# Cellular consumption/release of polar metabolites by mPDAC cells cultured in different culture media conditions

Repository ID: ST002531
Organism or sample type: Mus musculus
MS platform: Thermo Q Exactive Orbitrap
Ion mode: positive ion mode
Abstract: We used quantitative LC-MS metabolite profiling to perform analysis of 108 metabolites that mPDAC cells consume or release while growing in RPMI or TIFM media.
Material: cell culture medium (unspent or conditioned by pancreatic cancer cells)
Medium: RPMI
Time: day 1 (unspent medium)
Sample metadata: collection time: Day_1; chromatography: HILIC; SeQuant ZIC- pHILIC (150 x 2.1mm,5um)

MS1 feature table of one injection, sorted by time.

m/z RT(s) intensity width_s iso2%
424.005 885 2.5e5 11 -
335.114 885 2.3e5 10 -
411.559 885 2.2e5 14 -
97.533 885 1.7e5 27 -
260.845 885 1.6e5 13 -
98.827 885 1.3e5 10 -
245.196 886 2.0e5 12 -
188.500 886 1.9e5 10 -
173.117 886 1.6e5 18 -
98.835 886 1.1e5 7 -
350.411 887 1.7e5 7 -
131.101 887 1.6e5 31 -
391.285 887 1.6e5 38 -
181.131 889 4.6e5 18 -
74.024 889 2.1e5 5 -
74.236 889 1.1e5 12 -
668.313 890 1.6e5 11 -
181.149 891 4.7e5 19 -
82.646 891 1.0e5 12 -
113.827 891 8.9e4 8 -
85.223 891 8.1e4 8 -
140.854 891 7.6e4 10 -
159.551 892 2.3e5 11 -
469.814 892 1.3e5 11 -
301.951 892 1.1e5 17 -
360.173 892 1.1e5 12 -
200.165 892 1.0e5 31 -
127.087 893 2.0e5 21 -
98.838 893 1.0e5 13 -
437.021 893 8.8e4 18 -
423.999 895 1.2e5 8 -
753.776 895 1.1e5 16 -
130.107 895 1.1e5 10 -
75.805 895 5.8e4 14 -
250.891 896 1.1e5 14 -
197.556 896 1.1e5 13 -
262.144 896 1.1e5 12 -
188.486 896 9.5e4 7 -
109.809 896 7.9e4 17 -
175.060 898 1.3e5 16 -
